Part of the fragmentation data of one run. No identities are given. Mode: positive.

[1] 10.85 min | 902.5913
117.0904 (9%), 130.0888 (10%), 164.9644 (10%), 175.1350 (8%), 193.1128 (8%), 206.1402 (10%), 216.9289 (8%), 264.1886 (9%), 293.1770 (8%), 306.9795 (9%), 349.1247 (15%), 370.7904 (9%), 389.2933 (12%), 407.3676 (9%), 408.1824 (10%), 506.3521 (9%), 538.3370 (10%), 673.6187 (9%), 676.3455 (9%), 678.5600 (9%), 722.4919 (8%), 785.5569 (9%), 815.0524 (9%), 835.5579 (8%), 842.5840 (12%), 881.4977 (8%), 900.5917 (10%), 902.5995 (100%)

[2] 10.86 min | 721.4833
113.0749 (17%), 142.9349 (17%), 176.0645 (17%), 204.0786 (20%), 221.0812 (24%), 249.0732 (15%), 265.0742 (17%), 267.0887 (40%), 268.2065 (15%), 275.7101 (18%), 285.0945 (26%), 295.1490 (15%), 313.1816 (26%), 339.1432 (17%), 341.1623 (26%), 459.2111 (15%), 523.0733 (16%), 527.3511 (25%), 549.3318 (14%), 564.6254 (16%), 588.5621 (24%), 607.3787 (15%), 661.4589 (42%), 662.4553 (22%), 678.6158 (17%), 719.4800 (66%), 719.7949 (18%), 721.4821 (100%)

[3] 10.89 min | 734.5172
87.0434 (27%), 185.1120 (15%), 211.0957 (15%), 231.1588 (17%), 233.1699 (15%), 235.1715 (16%), 274.9224 (13%), 283.8333 (15%), 287.1855 (13%), 297.8571 (15%), 358.7596 (13%), 362.9246 (14%), 363.3375 (15%), 364.1791 (13%), 365.2611 (19%), 376.1727 (15%), 417.2527 (16%), 432.2548 (16%), 450.3607 (14%), 527.3430 (14%), 562.3609 (14%), 673.4641 (15%), 677.5095 (13%), 731.5462 (15%), 732.5012 (23%), 732.5643 (14%), 732.9778 (17%), 734.5186 (100%)

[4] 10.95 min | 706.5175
175.0274 (14%), 176.0651 (14%), 195.1099 (15%), 215.0654 (14%), 250.7898 (20%), 251.0911 (22%), 258.1624 (17%), 261.0128 (13%), 269.0936 (14%), 300.9910 (18%), 303.1919 (13%), 371.1626 (17%), 394.9740 (17%), 437.2580 (13%), 493.2254 (13%), 569.3700 (21%), 594.3943 (24%), 607.3749 (20%), 646.4604 (13%), 647.5544 (13%), 661.3810 (13%), 668.6192 (14%), 696.8423 (16%), 702.5098 (13%), 703.3169 (20%), 703.5162 (23%), 703.6220 (13%), 706.5167 (100%)

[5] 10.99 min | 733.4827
87.0442 (12%), 89.0587 (11%), 138.9050 (11%), 157.1212 (12%), 177.1526 (15%), 184.0712 (27%), 203.1308 (12%), 206.1433 (27%), 215.1565 (16%), 233.1750 (11%), 235.1553 (12%), 264.1667 (13%), 297.1222 (11%), 302.1044 (13%), 304.1602 (13%), 312.0773 (12%), 369.2236 (14%), 371.2408 (12%), 397.0686 (12%), 398.9642 (12%), 460.3695 (15%), 460.8346 (11%), 575.3879 (11%), 674.5916 (18%), 730.5192 (23%), 730.9990 (11%), 731.5312 (15%), 733.4838 (100%)

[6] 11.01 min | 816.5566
87.0498 (6%), 101.0691 (6%), 135.0848 (8%), 139.0855 (6%), 145.0919 (7%), 171.1014 (7%), 184.0740 (15%), 193.9639 (7%), 194.0885 (6%), 203.1258 (12%), 242.2806 (6%), 247.1252 (6%), 264.9410 (6%), 319.1225 (6%), 323.0995 (7%), 335.1784 (6%), 343.1298 (7%), 363.1782 (7%), 389.1547 (6%), 408.2412 (6%), 415.1180 (7%), 421.2317 (6%), 481.6981 (6%), 668.4103 (7%), 717.5128 (6%), 814.5393 (34%), 815.0365 (14%), 816.5558 (100%)

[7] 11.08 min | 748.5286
133.0807 (9%), 185.1122 (9%), 200.0892 (10%), 200.9551 (9%), 223.2371 (10%), 224.0993 (9%), 229.0827 (9%), 234.1699 (9%), 272.8994 (10%), 295.2046 (10%), 348.9964 (8%), 351.2244 (10%), 383.3123 (9%), 415.2213 (9%), 452.2953 (10%), 553.3944 (26%), 554.4067 (17%), 583.0455 (9%), 636.4307 (9%), 666.5225 (19%), 668.5559 (8%), 688.5169 (26%), 688.5756 (8%), 689.5251 (13%), 704.5458 (9%), 711.4144 (9%), 726.1362 (9%), 748.5287 (100%)

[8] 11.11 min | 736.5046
64.0228 (17%), 97.0713 (25%), 99.0496 (20%), 158.9643 (22%), 181.9589 (19%), 195.1006 (19%), 195.1463 (20%), 237.0800 (27%), 239.0942 (38%), 257.1047 (28%), 278.1328 (17%), 293.1695 (18%), 296.9049 (19%), 298.0981 (17%), 400.9706 (17%), 410.2827 (19%), 461.3157 (18%), 479.3090 (18%), 565.3446 (26%), 599.4985 (21%), 623.3718 (27%), 662.1287 (20%), 673.4667 (21%), 675.4769 (21%), 733.4836 (87%), 734.2604 (21%), 734.5029 (67%), 736.5035 (100%)

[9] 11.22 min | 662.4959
158.9790 (7%), 163.0729 (8%), 175.1272 (7%), 193.9895 (7%), 198.9995 (8%), 209.1048 (8%), 225.0448 (8%), 241.1627 (9%), 258.8908 (9%), 277.1815 (9%), 291.2319 (9%), 310.1712 (8%), 311.9171 (10%), 337.1627 (11%), 367.2507 (10%), 373.1599 (8%), 384.3244 (7%), 420.3134 (15%), 421.3128 (11%), 437.1938 (7%), 438.2461 (10%), 477.3427 (13%), 550.3741 (12%), 581.5962 (10%), 601.4582 (12%), 609.0268 (9%), 660.4817 (8%), 662.4955 (100%)

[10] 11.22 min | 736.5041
115.0751 (16%), 129.9914 (16%), 138.0612 (16%), 175.0982 (15%), 184.0768 (26%), 193.0868 (31%), 221.0770 (21%), 237.0803 (24%), 239.0919 (55%), 251.0919 (26%), 293.2028 (16%), 299.1176 (24%), 343.8975 (18%), 384.9677 (16%), 385.0067 (16%), 448.2623 (16%), 563.3614 (18%), 569.3979 (16%), 569.4359 (18%), 610.5436 (18%), 621.3611 (18%), 623.3960 (29%), 673.5043 (17%), 686.6674 (16%), 733.4869 (52%), 733.5841 (17%), 734.4899 (52%), 736.5061 (100%)

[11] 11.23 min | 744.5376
161.0636 (25%), 182.9627 (22%), 193.0908 (20%), 200.9560 (19%), 204.1330 (23%), 252.0931 (18%), 295.0734 (20%), 302.8214 (22%), 308.1545 (27%), 323.2921 (20%), 343.3890 (19%), 379.7358 (25%), 412.2490 (20%), 447.3831 (21%), 464.2738 (18%), 482.2629 (21%), 541.2098 (19%), 565.3920 (21%), 599.4946 (21%), 658.4340 (21%), 676.5200 (19%), 707.4395 (22%), 710.6048 (24%), 711.3204 (20%), 730.5345 (19%), 742.5080 (40%), 742.6572 (22%), 744.5372 (100%)

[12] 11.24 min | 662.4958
111.1177 (5%), 175.0428 (5%), 176.0595 (5%), 208.8862 (5%), 213.0174 (6%), 215.1379 (5%), 223.0971 (5%), 262.1537 (5%), 264.8578 (6%), 269.0051 (5%), 281.2935 (6%), 293.1719 (5%), 336.1958 (5%), 367.0067 (5%), 389.1794 (5%), 420.3062 (13%), 439.0381 (5%), 448.2944 (5%), 466.3076 (5%), 478.3228 (5%), 497.2900 (6%), 550.3731 (17%), 551.3748 (7%), 552.3750 (5%), 572.6370 (5%), 601.5339 (5%), 659.5116 (6%), 662.4950 (100%)

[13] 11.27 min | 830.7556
83.1046 (3%), 87.0672 (3%), 206.9308 (3%), 219.9530 (3%), 224.2192 (3%), 241.1658 (3%), 243.2263 (3%), 255.2717 (3%), 273.0307 (4%), 288.2248 (3%), 295.1804 (4%), 316.2242 (3%), 334.2360 (7%), 340.1997 (3%), 352.2560 (3%), 409.3486 (3%), 583.1716 (4%), 627.0313 (3%), 652.2507 (3%), 658.5839 (4%), 768.7059 (3%), 770.7135 (9%), 771.7275 (5%), 774.7115 (4%), 826.7723 (3%), 828.7405 (19%), 828.8306 (6%), 830.7546 (100%)

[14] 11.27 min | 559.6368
70.9444 (9%), 158.9967 (9%), 190.1028 (10%), 205.0818 (10%), 242.9474 (8%), 245.2054 (9%), 257.1779 (9%), 273.9842 (10%), 279.1351 (9%), 297.0578 (8%), 299.2204 (13%), 317.6606 (10%), 334.0709 (9%), 369.0358 (11%), 377.3003 (13%), 383.4419 (10%), 395.2058 (11%), 413.4172 (10%), 428.7023 (9%), 449.3917 (10%), 450.3742 (12%), 458.3793 (10%), 500.3248 (11%), 500.4849 (8%), 501.4995 (9%), 515.4288 (25%), 517.6234 (10%), 559.6381 (100%)

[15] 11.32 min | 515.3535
123.0491 (17%), 133.9852 (13%), 135.0087 (15%), 159.0813 (16%), 162.0545 (16%), 176.0670 (14%), 186.9333 (11%), 204.9797 (12%), 206.9996 (11%), 242.8567 (15%), 245.2790 (13%), 252.8835 (13%), 256.2581 (11%), 294.9337 (12%), 329.3128 (14%), 345.6867 (14%), 347.1185 (17%), 347.2481 (12%), 381.0180 (13%), 447.2515 (14%), 455.2238 (16%), 469.3152 (11%), 469.3921 (15%), 473.3843 (11%), 512.5020 (15%), 513.2223 (11%), 513.5060 (17%), 515.3552 (100%)

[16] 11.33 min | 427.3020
72.0110 (14%), 80.9477 (33%), 90.9819 (22%), 95.0873 (15%), 110.0702 (20%), 137.0792 (13%), 148.9824 (12%), 158.9697 (10%), 184.8867 (14%), 185.8911 (14%), 187.0285 (12%), 187.1209 (12%), 202.1322 (8%), 203.0603 (16%), 211.1125 (13%), 213.0172 (11%), 222.9720 (14%), 257.0989 (11%), 260.0973 (10%), 262.1917 (9%), 327.1879 (8%), 372.1726 (15%), 424.2811 (11%), 425.2704 (12%), 425.3126 (9%), 425.3541 (10%), 425.4243 (14%), 427.3051 (100%)

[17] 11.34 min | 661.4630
87.0462 (16%), 94.0647 (14%), 153.0915 (14%), 158.9711 (15%), 161.1162 (14%), 172.0077 (14%), 177.1079 (11%), 218.1865 (14%), 229.1468 (17%), 233.0389 (15%), 244.1348 (13%), 259.0982 (11%), 280.1508 (16%), 311.2603 (14%), 337.2422 (12%), 363.2343 (13%), 371.1611 (15%), 389.3475 (12%), 420.3516 (12%), 477.3192 (33%), 491.3053 (13%), 515.4144 (16%), 577.8377 (12%), 603.4542 (12%), 658.4994 (16%), 659.5164 (27%), 659.5839 (12%), 661.4639 (100%)

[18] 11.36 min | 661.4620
153.0882 (11%), 177.0840 (9%), 185.0411 (10%), 190.9663 (11%), 209.1314 (13%), 214.0775 (9%), 251.2085 (13%), 252.1411 (10%), 254.0734 (9%), 271.2653 (11%), 282.3174 (11%), 295.1915 (13%), 352.1885 (11%), 384.9431 (11%), 427.1850 (13%), 477.3143 (33%), 478.3188 (16%), 479.3211 (10%), 489.3065 (18%), 490.4020 (11%), 510.3396 (9%), 549.3340 (15%), 550.3543 (13%), 579.5540 (9%), 618.5148 (9%), 658.4985 (21%), 659.5042 (13%), 661.4599 (100%)

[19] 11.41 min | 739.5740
216.1216 (12%), 217.1251 (12%), 218.1573 (12%), 223.1356 (12%), 233.2121 (12%), 244.1305 (13%), 280.1527 (17%), 288.1178 (20%), 306.1293 (15%), 308.1476 (100%), 309.1477 (12%), 317.2122 (11%), 321.1022 (12%), 324.1429 (17%), 326.1585 (17%), 353.1261 (11%), 363.1551 (11%), 420.2559 (14%), 447.2900 (12%), 485.2397 (11%), 532.9904 (12%), 545.0496 (11%), 630.4142 (17%), 682.4990 (16%), 735.4612 (13%), 736.4507 (16%), 737.4760 (17%), 737.7617 (11%)

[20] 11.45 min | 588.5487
87.0428 (35%), 101.0976 (31%), 117.0884 (22%), 178.9731 (23%), 197.9187 (23%), 208.8865 (24%), 225.9331 (21%), 239.9821 (23%), 250.9094 (21%), 255.0640 (21%), 264.8485 (21%), 279.0746 (23%), 281.8991 (52%), 316.0244 (26%), 330.9140 (22%), 350.8891 (24%), 351.2169 (22%), 375.2521 (21%), 417.9273 (27%), 430.8346 (22%), 450.9879 (23%), 461.2253 (23%), 475.2973 (26%), 482.3856 (21%), 541.5063 (25%), 555.3600 (21%), 586.4569 (39%), 588.5532 (100%)

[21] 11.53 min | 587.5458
111.1176 (13%), 135.0042 (11%), 149.9911 (11%), 177.0894 (15%), 195.1509 (10%), 210.1259 (10%), 216.9292 (11%), 217.0428 (13%), 221.0026 (11%), 235.9245 (10%), 251.1196 (10%), 280.9898 (12%), 289.1622 (12%), 315.2147 (15%), 329.1435 (10%), 331.1843 (11%), 361.2745 (10%), 385.1813 (10%), 393.1063 (10%), 393.9344 (10%), 430.2682 (11%), 443.3757 (12%), 460.0889 (11%), 519.5602 (10%), 527.4468 (10%), 548.5539 (12%), 585.5175 (9%), 587.5469 (100%)

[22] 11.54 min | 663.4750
119.0883 (9%), 137.0607 (11%), 197.1470 (10%), 215.1863 (9%), 225.0764 (63%), 234.1569 (9%), 248.2049 (9%), 261.0858 (10%), 274.2136 (14%), 291.2075 (9%), 298.2133 (14%), 330.7358 (10%), 375.2201 (9%), 437.2185 (11%), 438.2090 (9%), 449.3730 (9%), 506.5703 (10%), 531.0413 (10%), 549.3336 (30%), 549.3893 (21%), 550.3414 (15%), 601.4326 (9%), 603.4460 (18%), 610.5667 (9%), 659.4955 (19%), 660.5039 (28%), 661.4662 (100%), 663.4761 (73%)

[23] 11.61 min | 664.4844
80.9518 (12%), 82.9456 (10%), 104.8761 (11%), 134.0274 (12%), 161.0691 (10%), 193.0555 (11%), 224.1176 (10%), 225.0764 (36%), 227.0889 (25%), 227.1154 (11%), 243.0794 (11%), 268.3089 (11%), 291.0192 (11%), 315.1529 (10%), 377.1962 (12%), 412.2059 (10%), 437.2344 (10%), 490.3259 (13%), 549.3370 (30%), 549.4652 (10%), 601.4505 (37%), 602.4492 (19%), 603.4585 (35%), 660.5004 (11%), 661.4714 (88%), 661.5525 (14%), 662.4697 (100%), 664.4797 (23%)

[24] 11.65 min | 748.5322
107.9685 (10%), 162.9036 (8%), 177.1329 (10%), 226.9465 (8%), 234.1616 (8%), 244.0247 (8%), 244.1613 (11%), 252.0957 (9%), 253.1113 (11%), 269.0978 (8%), 270.3155 (8%), 318.9974 (9%), 323.1649 (9%), 327.1436 (8%), 338.1833 (9%), 354.9647 (9%), 374.9570 (10%), 439.2196 (11%), 631.4152 (8%), 666.5358 (13%), 667.5433 (11%), 688.5165 (37%), 689.5269 (9%), 702.4340 (9%), 744.5405 (14%), 745.5468 (10%), 746.5533 (21%), 748.5308 (100%)

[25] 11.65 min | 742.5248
109.0681 (22%), 133.0811 (22%), 175.1358 (25%), 200.1207 (22%), 201.1260 (22%), 205.9756 (25%), 216.9251 (21%), 281.1050 (21%), 288.1611 (26%), 306.1360 (30%), 310.0431 (28%), 311.0625 (21%), 323.1899 (26%), 378.9864 (21%), 391.2844 (31%), 409.2655 (24%), 470.7601 (22%), 472.9165 (23%), 475.2724 (33%), 571.3860 (24%), 575.4238 (39%), 576.4399 (25%), 682.5096 (67%), 683.5057 (40%), 684.5303 (27%), 739.5615 (37%), 740.5623 (46%), 742.5281 (100%)

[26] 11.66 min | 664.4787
87.0487 (9%), 124.0886 (7%), 169.1143 (9%), 203.1269 (8%), 226.0744 (8%), 226.1013 (7%), 226.9546 (9%), 231.0782 (8%), 235.1268 (8%), 244.8451 (10%), 265.1731 (9%), 298.0850 (8%), 320.2412 (8%), 339.7864 (8%), 423.9200 (8%), 425.3906 (11%), 476.9366 (8%), 506.3859 (8%), 509.5759 (7%), 531.2739 (8%), 546.3530 (8%), 607.3823 (8%), 660.5224 (9%), 660.6152 (8%), 661.4697 (100%), 661.5334 (18%), 662.4730 (56%), 664.4836 (77%)

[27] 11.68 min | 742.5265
158.9699 (15%), 193.0809 (14%), 204.1371 (20%), 222.1520 (14%), 278.1405 (23%), 283.2627 (15%), 289.2154 (16%), 307.1487 (14%), 307.1940 (17%), 308.1494 (20%), 308.2954 (21%), 329.8860 (15%), 350.1913 (15%), 378.9368 (14%), 391.2791 (24%), 423.2743 (17%), 503.2960 (14%), 576.4323 (49%), 587.4391 (15%), 631.7011 (13%), 641.8287 (15%), 666.5323 (15%), 682.5178 (18%), 683.4976 (16%), 684.4982 (15%), 739.5629 (31%), 740.4641 (15%), 742.5242 (100%)

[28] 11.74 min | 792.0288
87.0463 (31%), 115.0771 (39%), 125.0841 (32%), 177.1224 (42%), 188.0905 (31%), 200.1253 (39%), 206.1331 (79%), 215.1682 (35%), 216.1566 (37%), 226.9494 (100%), 242.2843 (33%), 264.1774 (41%), 290.8538 (37%), 293.2071 (38%), 322.2310 (41%), 330.2158 (30%), 400.8178 (31%), 413.2540 (32%), 429.2878 (33%), 499.4110 (31%), 558.9390 (32%), 574.4220 (42%), 610.9948 (31%), 725.0529 (30%), 726.9704 (34%), 789.5267 (46%), 790.0388 (44%), 792.0218 (34%)

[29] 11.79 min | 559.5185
90.9763 (13%), 107.9686 (12%), 170.9703 (13%), 172.0428 (13%), 174.9465 (14%), 178.1557 (11%), 184.8870 (12%), 190.9349 (11%), 205.0040 (11%), 205.9187 (11%), 218.9139 (13%), 222.9797 (11%), 226.9491 (18%), 232.8161 (11%), 269.1240 (11%), 291.2435 (12%), 331.1324 (14%), 337.1566 (12%), 354.8562 (11%), 357.1479 (12%), 367.1763 (12%), 393.2155 (14%), 399.2300 (12%), 513.3299 (11%), 515.3203 (26%), 515.4218 (12%), 557.4595 (13%), 559.5168 (100%)

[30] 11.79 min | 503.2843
96.9208 (12%), 110.1065 (16%), 140.9733 (15%), 176.0676 (28%), 184.8884 (15%), 210.9697 (19%), 230.9997 (18%), 248.9871 (13%), 252.8728 (25%), 277.0652 (15%), 298.9781 (16%), 312.9622 (17%), 341.1841 (19%), 372.1794 (17%), 399.2260 (12%), 411.2668 (15%), 418.1851 (14%), 457.2758 (25%), 457.4780 (12%), 458.3798 (16%), 461.0692 (14%), 463.1802 (14%), 465.4075 (12%), 494.5173 (20%), 500.2674 (13%), 501.3312 (18%), 501.3694 (14%), 503.2817 (100%)

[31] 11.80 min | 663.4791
87.0450 (15%), 107.9686 (15%), 117.0931 (12%), 131.0328 (21%), 181.9781 (13%), 203.1412 (15%), 206.9383 (16%), 211.1170 (14%), 215.1654 (12%), 216.9126 (13%), 226.9600 (12%), 255.0523 (14%), 277.1034 (14%), 283.1352 (14%), 283.2657 (20%), 311.2941 (15%), 313.6976 (14%), 353.2628 (13%), 378.8859 (17%), 419.8005 (13%), 429.2781 (13%), 437.2264 (17%), 474.2750 (15%), 542.9851 (16%), 598.4114 (14%), 625.5450 (12%), 661.4746 (40%), 663.4833 (100%)

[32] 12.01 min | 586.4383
93.0674 (11%), 115.0756 (12%), 130.1053 (17%), 139.0844 (11%), 187.1522 (17%), 216.9174 (18%), 226.9449 (12%), 235.1695 (12%), 253.1446 (12%), 287.1564 (16%), 291.2264 (11%), 306.1301 (12%), 328.2375 (17%), 350.8829 (18%), 418.2530 (20%), 419.2541 (26%), 443.5001 (15%), 466.2869 (15%), 469.4170 (15%), 474.3181 (100%), 475.3231 (26%), 476.3177 (13%), 476.3941 (11%), 477.2058 (13%), 498.4858 (12%), 530.3801 (18%), 531.3746 (12%), 541.4573 (14%)

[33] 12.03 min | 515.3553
90.9772 (11%), 165.9286 (12%), 196.8688 (12%), 216.7949 (12%), 241.0366 (15%), 244.9969 (12%), 253.8909 (11%), 256.2561 (13%), 281.1176 (14%), 281.1676 (10%), 309.1678 (11%), 310.8794 (11%), 315.1842 (11%), 318.7977 (12%), 336.8057 (10%), 350.2716 (9%), 384.2667 (12%), 389.2275 (13%), 426.4068 (10%), 449.3201 (13%), 467.3336 (13%), 468.3828 (10%), 469.3076 (12%), 469.3771 (11%), 503.6685 (10%), 513.4072 (34%), 513.6076 (13%), 515.3572 (100%)

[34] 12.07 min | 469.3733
95.0809 (55%), 104.9733 (49%), 107.0931 (69%), 107.9671 (63%), 133.0931 (56%), 162.9966 (46%), 184.8805 (41%), 196.8611 (45%), 203.8615 (54%), 233.1162 (51%), 242.2855 (49%), 262.9697 (71%), 287.1641 (100%), 316.9796 (39%), 321.8575 (72%), 329.2134 (38%), 343.1244 (54%), 344.2263 (38%), 356.0881 (40%), 365.0678 (41%), 376.3428 (54%), 383.1877 (43%), 385.3075 (45%), 425.1102 (44%), 426.9935 (45%), 452.0583 (52%), 454.2841 (52%), 467.4875 (55%)

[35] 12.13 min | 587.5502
80.9483 (9%), 93.0750 (8%), 158.9651 (12%), 176.0393 (10%), 190.9760 (10%), 199.0004 (9%), 212.9462 (8%), 215.1449 (9%), 216.9271 (12%), 217.0911 (9%), 226.9508 (9%), 247.1659 (13%), 274.9203 (8%), 277.2058 (9%), 298.2393 (13%), 303.1894 (9%), 319.3240 (10%), 355.1481 (11%), 357.1063 (9%), 385.2580 (20%), 417.2342 (11%), 490.2868 (10%), 497.4655 (10%), 531.3792 (11%), 532.3373 (10%), 584.4805 (10%), 585.5290 (9%), 587.5485 (100%)

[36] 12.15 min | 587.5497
181.0806 (17%), 190.7918 (17%), 204.9752 (16%), 210.0580 (19%), 211.0993 (17%), 216.9340 (17%), 226.9476 (17%), 227.9850 (20%), 247.0988 (18%), 264.1572 (16%), 264.9753 (22%), 280.9580 (14%), 290.0298 (16%), 301.1814 (21%), 324.8999 (16%), 337.1564 (15%), 358.1548 (15%), 370.8836 (17%), 371.1593 (16%), 377.1577 (20%), 399.2253 (18%), 421.2387 (15%), 450.0710 (20%), 450.9866 (21%), 495.1488 (18%), 525.4064 (18%), 526.5142 (16%), 587.5523 (100%)

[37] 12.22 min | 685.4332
133.0898 (13%), 157.1270 (13%), 177.1104 (12%), 183.2372 (13%), 184.8972 (14%), 185.0823 (14%), 195.1265 (12%), 200.1145 (14%), 225.0438 (12%), 226.9578 (17%), 230.9897 (16%), 242.2879 (13%), 257.0424 (13%), 259.8931 (13%), 299.0593 (13%), 341.0191 (34%), 342.0195 (12%), 343.2308 (13%), 355.0696 (14%), 357.0646 (26%), 359.0295 (29%), 427.2893 (12%), 429.0832 (19%), 430.0931 (13%), 430.3271 (13%), 432.0956 (15%), 683.5771 (14%), 685.4363 (100%)

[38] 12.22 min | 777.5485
108.0838 (11%), 131.0384 (12%), 133.0866 (13%), 158.9640 (12%), 193.0826 (11%), 193.9398 (14%), 215.1470 (12%), 224.8855 (11%), 226.9446 (15%), 264.1630 (11%), 267.0909 (14%), 279.1211 (13%), 283.0738 (11%), 285.0963 (18%), 297.9774 (11%), 332.7535 (12%), 336.9111 (12%), 376.9290 (11%), 381.0814 (11%), 386.1936 (13%), 403.3218 (11%), 409.2759 (17%), 543.2607 (12%), 623.3914 (11%), 663.4068 (12%), 717.9740 (12%), 775.5311 (31%), 777.5511 (100%)

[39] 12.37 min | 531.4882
80.9502 (15%), 90.9778 (15%), 101.0601 (17%), 130.0964 (19%), 142.9375 (15%), 158.0188 (15%), 166.9962 (13%), 175.0387 (15%), 176.9823 (14%), 177.0167 (13%), 191.0284 (15%), 216.9157 (13%), 238.8451 (16%), 242.9238 (13%), 252.8793 (12%), 271.0974 (12%), 298.9955 (13%), 299.1570 (12%), 316.8002 (14%), 324.0377 (12%), 347.2066 (13%), 379.7999 (12%), 395.2327 (17%), 409.1050 (15%), 426.7491 (14%), 479.7500 (16%), 518.5543 (17%), 531.4875 (100%)

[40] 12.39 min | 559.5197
80.9536 (11%), 107.9684 (10%), 137.0521 (10%), 178.9523 (13%), 196.9779 (12%), 216.9335 (9%), 217.9323 (9%), 218.9239 (16%), 226.9533 (10%), 233.0220 (10%), 237.1120 (9%), 271.1361 (9%), 294.9355 (9%), 343.2133 (9%), 374.9720 (9%), 425.0088 (10%), 425.0867 (10%), 425.1482 (9%), 443.1522 (10%), 451.1303 (11%), 459.0006 (10%), 475.0062 (10%), 509.5618 (12%), 525.8440 (10%), 530.2612 (10%), 557.0164 (10%), 557.4554 (12%), 559.5168 (100%)

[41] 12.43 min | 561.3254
107.9716 (14%), 133.1038 (12%), 143.0695 (12%), 181.8865 (14%), 206.8921 (14%), 214.9346 (12%), 216.9258 (19%), 223.1365 (13%), 243.9435 (17%), 256.9173 (12%), 260.9426 (12%), 268.2794 (13%), 269.0712 (12%), 273.1363 (12%), 281.3079 (11%), 282.2867 (15%), 313.1902 (11%), 323.7112 (13%), 361.1516 (13%), 443.2858 (14%), 446.7118 (12%), 457.3012 (14%), 458.2847 (13%), 515.3287 (17%), 517.3268 (15%), 559.3795 (40%), 559.5139 (72%), 561.3254 (100%)

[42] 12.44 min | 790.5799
87.0578 (10%), 124.0950 (12%), 140.0681 (11%), 145.0905 (10%), 170.0899 (11%), 181.9536 (12%), 185.1124 (12%), 195.1519 (11%), 216.9235 (11%), 226.9835 (13%), 230.0485 (14%), 233.9209 (10%), 249.8876 (18%), 317.1284 (10%), 324.8460 (13%), 348.1731 (20%), 352.8977 (12%), 433.0126 (12%), 448.1288 (11%), 454.8913 (12%), 466.8399 (12%), 507.2979 (12%), 528.5959 (10%), 577.2959 (11%), 667.0073 (12%), 787.6630 (11%), 788.9671 (12%), 790.5806 (100%)

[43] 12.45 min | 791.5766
173.0941 (23%), 184.0638 (18%), 216.9246 (17%), 223.1474 (16%), 226.2583 (21%), 257.9573 (20%), 281.0100 (22%), 296.0138 (17%), 326.7714 (20%), 349.0549 (18%), 351.2033 (17%), 353.1745 (17%), 376.1676 (17%), 404.3355 (20%), 461.2412 (19%), 462.3390 (17%), 530.7209 (18%), 619.4356 (19%), 620.9257 (21%), 621.2080 (19%), 621.3914 (21%), 637.9717 (20%), 678.4359 (22%), 691.6498 (17%), 709.3748 (18%), 773.7886 (21%), 789.5600 (29%), 791.5742 (100%)

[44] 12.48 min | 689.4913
127.1484 (8%), 135.0014 (8%), 175.0315 (9%), 189.0806 (8%), 207.0247 (8%), 218.9528 (9%), 228.1961 (9%), 233.1777 (8%), 264.3164 (7%), 273.9131 (8%), 310.3445 (8%), 315.0230 (9%), 347.1434 (8%), 357.1451 (9%), 390.3116 (7%), 465.2538 (17%), 550.3693 (7%), 550.5045 (9%), 570.1586 (7%), 577.2099 (8%), 577.3623 (38%), 577.4240 (8%), 578.3731 (11%), 646.7203 (10%), 655.4089 (9%), 686.5016 (9%), 686.7885 (7%), 689.4919 (100%)

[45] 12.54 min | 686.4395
78.0852 (52%), 89.9239 (49%), 99.1302 (42%), 109.9681 (50%), 166.0971 (47%), 172.0599 (48%), 185.9862 (50%), 226.9518 (63%), 258.0626 (49%), 258.1648 (42%), 264.8639 (47%), 295.1866 (56%), 314.1303 (62%), 342.8705 (47%), 348.8506 (50%), 349.1254 (51%), 369.1947 (50%), 396.9190 (48%), 425.2525 (42%), 425.3017 (48%), 451.0013 (60%), 485.2088 (44%), 517.9893 (46%), 574.9553 (47%), 593.4444 (65%), 628.2932 (43%), 643.3251 (46%), 686.4355 (100%)

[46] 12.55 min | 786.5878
59.0356 (14%), 117.0904 (11%), 133.0828 (11%), 184.0749 (14%), 194.1142 (11%), 196.8713 (12%), 204.1373 (12%), 216.9217 (20%), 253.1056 (14%), 287.1518 (11%), 337.0022 (11%), 342.7705 (11%), 348.1847 (11%), 384.0206 (11%), 386.9868 (11%), 434.3901 (11%), 445.8876 (11%), 464.8866 (12%), 475.0480 (11%), 507.1624 (20%), 525.2318 (11%), 562.9936 (15%), 673.4366 (11%), 730.5616 (11%), 742.9608 (11%), 776.4522 (12%), 784.5699 (56%), 786.5803 (100%)

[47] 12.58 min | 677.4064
70.1012 (14%), 82.9473 (11%), 128.8971 (15%), 157.1226 (13%), 195.0935 (13%), 206.8920 (12%), 217.0790 (11%), 226.9565 (17%), 230.9913 (13%), 235.1294 (12%), 286.9874 (11%), 292.3192 (12%), 300.0473 (19%), 300.8156 (12%), 312.0478 (13%), 332.1814 (12%), 354.1816 (13%), 364.1535 (14%), 383.1960 (13%), 389.2395 (12%), 464.7291 (13%), 487.4378 (14%), 491.2900 (12%), 549.1805 (15%), 616.4824 (13%), 644.7656 (14%), 675.4193 (12%), 677.4097 (100%)

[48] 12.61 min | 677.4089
143.1073 (13%), 158.1257 (17%), 158.9541 (16%), 218.0933 (15%), 222.9789 (12%), 244.8568 (15%), 249.0019 (12%), 256.0905 (14%), 280.9742 (14%), 284.9601 (16%), 296.0181 (13%), 315.1805 (13%), 318.9963 (13%), 332.9895 (18%), 336.8311 (12%), 343.1316 (13%), 343.1685 (13%), 415.0958 (14%), 450.9901 (13%), 465.0071 (13%), 542.4182 (13%), 561.5141 (13%), 607.3775 (14%), 608.4047 (15%), 641.3120 (12%), 674.5408 (15%), 675.4708 (15%), 677.4118 (100%)

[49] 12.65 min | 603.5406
91.0006 (11%), 147.0319 (11%), 162.0867 (11%), 169.1167 (14%), 226.9977 (14%), 227.0831 (11%), 230.0587 (11%), 231.1123 (12%), 232.1532 (11%), 248.2845 (11%), 259.1615 (13%), 299.0348 (10%), 327.0802 (11%), 327.3787 (10%), 334.9581 (14%), 337.1666 (12%), 345.3010 (13%), 346.3620 (11%), 375.2949 (12%), 420.3257 (11%), 480.4442 (11%), 491.4265 (13%), 511.7511 (13%), 513.3489 (11%), 539.0957 (10%), 539.5667 (10%), 547.0876 (11%), 603.5342 (100%)

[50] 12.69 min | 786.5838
106.9686 (6%), 118.0891 (9%), 124.0861 (15%), 133.0920 (6%), 134.0155 (7%), 164.0772 (6%), 200.1200 (6%), 216.9219 (16%), 217.0873 (6%), 279.1376 (6%), 281.1005 (8%), 297.0972 (11%), 307.0146 (7%), 318.9250 (6%), 323.3029 (7%), 337.1568 (6%), 362.9265 (6%), 491.9192 (6%), 609.0024 (6%), 646.9922 (7%), 674.4459 (9%), 720.1807 (6%), 738.8647 (6%), 759.4745 (7%), 768.5184 (10%), 783.4027 (6%), 784.5701 (24%), 786.5860 (100%)

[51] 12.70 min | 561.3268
82.9476 (12%), 147.9946 (11%), 162.0566 (12%), 164.0186 (13%), 164.9287 (10%), 173.0160 (12%), 176.0702 (10%), 189.1200 (12%), 217.0990 (13%), 229.1052 (11%), 266.9423 (11%), 286.1556 (17%), 300.0914 (12%), 303.0705 (12%), 310.3062 (10%), 339.1554 (10%), 378.9932 (11%), 474.4417 (11%), 501.4707 (12%), 515.3185 (13%), 515.5007 (11%), 517.3195 (14%), 540.3502 (11%), 558.4183 (10%), 559.2830 (21%), 559.3810 (68%), 559.5134 (100%), 561.3251 (56%)

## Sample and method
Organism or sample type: Mus musculus
Instrument: maXis
Extract: ethanol-water (9:1)
Method: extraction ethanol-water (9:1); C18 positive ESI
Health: healthy
Sex: female
Genotype: germ free
Title: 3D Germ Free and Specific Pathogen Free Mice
